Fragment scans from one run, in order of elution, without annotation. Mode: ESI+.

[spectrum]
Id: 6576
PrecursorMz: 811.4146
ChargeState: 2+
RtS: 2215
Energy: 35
666.206	11.2%
680.141	57.2%
680.946	10.7%
722.586	10.8%
727.802	4.5%
736.642	100.0%
737.508	21.2%
788.176	19.7%
788.906	5.1%
793.095	5.3%
793.971	7.9%
801.714	5.1%
1065.468	6.0%
1066.487	6.2%
1164.489	14.1%
1165.551	12.2%
1221.598	5.6%
1222.614	5.9%

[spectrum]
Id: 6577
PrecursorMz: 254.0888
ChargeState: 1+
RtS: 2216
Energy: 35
124.005	3.4%
128.040	3.9%
129.002	11.3%
130.000	18.0%
151.105	100.0%
152.077	81.5%
153.059	3.1%
158.106	3.6%
165.017	3.9%
169.849	3.9%
186.088	12.4%
198.119	14.0%
208.109	4.7%
225.187	2.4%
226.231	32.3%
237.098	27.9%
239.033	23.3%
251.827	3.2%

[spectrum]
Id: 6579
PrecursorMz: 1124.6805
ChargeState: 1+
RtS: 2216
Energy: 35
994.570	6.0%
995.637	7.5%
1037.705	2.7%
1038.706	3.6%
1065.709	77.3%
1066.653	100.0%
1095.720	2.1%
1096.758	4.2%
1105.663	18.4%
1106.644	25.1%

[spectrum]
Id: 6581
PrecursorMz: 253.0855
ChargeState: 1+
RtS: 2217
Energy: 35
129.075	7.7%
141.185	4.9%
151.110	100.0%
152.191	8.4%
167.146	8.7%
197.176	4.5%
225.241	7.8%
235.161	4.3%
238.140	24.5%
239.118	5.8%

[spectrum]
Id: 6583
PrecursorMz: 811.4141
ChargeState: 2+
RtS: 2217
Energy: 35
666.099	18.5%
679.771	29.0%
680.466	46.3%
681.441	5.3%
722.663	14.3%
727.787	7.7%
736.349	75.5%
737.015	100.0%
737.952	5.5%
787.830	11.1%
788.572	17.1%
794.088	7.4%
1065.466	11.0%
1066.384	6.1%
1164.508	20.0%
1165.586	14.4%
1221.540	5.9%
1222.493	8.4%

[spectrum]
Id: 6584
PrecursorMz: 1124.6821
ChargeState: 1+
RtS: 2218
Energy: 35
994.574	4.5%
995.573	6.1%
1037.586	2.5%
1038.714	3.7%
1065.586	56.3%
1066.609	100.0%
1095.661	2.2%
1096.615	3.4%
1105.631	12.3%
1106.653	27.1%

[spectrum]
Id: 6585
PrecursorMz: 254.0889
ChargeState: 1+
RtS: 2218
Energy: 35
95.116	3.5%
102.978	3.2%
107.087	2.9%
122.927	2.6%
130.062	15.6%
148.039	5.0%
151.059	88.2%
152.083	100.0%
153.106	11.0%
168.000	7.7%
180.115	6.1%
190.008	4.1%
219.248	15.6%
226.202	17.2%
237.271	24.0%
238.028	5.9%
239.250	40.5%
240.163	6.7%

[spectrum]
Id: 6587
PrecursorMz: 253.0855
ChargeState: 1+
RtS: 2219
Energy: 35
129.129	8.9%
151.135	100.0%
152.154	4.2%
164.966	2.5%
182.217	2.0%
197.198	2.2%
209.939	5.6%
211.253	2.2%
225.146	8.2%
238.128	16.5%
239.176	2.8%

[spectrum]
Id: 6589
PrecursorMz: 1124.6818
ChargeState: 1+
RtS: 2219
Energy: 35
864.549	2.0%
994.552	6.2%
995.613	7.5%
1037.650	2.6%
1038.664	3.7%
1065.671	76.6%
1066.634	100.0%
1095.609	2.7%
1096.700	3.6%
1105.602	15.8%
1106.657	26.0%

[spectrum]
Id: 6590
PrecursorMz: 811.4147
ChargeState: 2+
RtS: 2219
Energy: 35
665.786	6.6%
666.572	10.1%
679.767	21.2%
680.468	37.6%
722.609	11.7%
736.603	100.0%
737.436	19.3%
787.797	9.4%
788.569	15.2%
793.217	5.0%
794.046	4.9%
801.645	4.8%
1065.482	6.3%
1066.482	5.3%
1164.585	13.9%
1165.595	12.9%
1221.594	6.3%
1222.549	5.7%

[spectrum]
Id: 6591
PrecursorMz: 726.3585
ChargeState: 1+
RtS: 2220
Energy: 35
261.266	6.2%
333.019	10.3%
390.250	12.8%
430.180	7.7%
533.177	6.3%
575.588	6.4%
596.289	94.2%
608.314	16.0%
609.540	33.4%
611.400	10.7%
613.372	100.0%
614.444	32.1%
627.534	66.1%
628.397	14.9%
685.220	19.3%
698.415	6.1%
707.272	57.8%
708.352	73.3%

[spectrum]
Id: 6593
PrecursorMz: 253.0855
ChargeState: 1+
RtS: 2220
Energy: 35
129.058	9.8%
151.043	100.0%
152.053	11.5%
164.999	2.8%
169.067	3.8%
179.121	2.3%
185.095	2.7%
197.070	9.8%
211.180	5.4%
225.231	13.1%
238.145	17.9%
239.102	6.5%

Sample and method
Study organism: Brassica oleracea var. capitata
Mass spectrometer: LTQ-FT (Thermo Fisher Scientific)
Sample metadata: organism: Brassica oleracea var. capitata; cultivar: Kanpachi; tissue: leaf
Dataset: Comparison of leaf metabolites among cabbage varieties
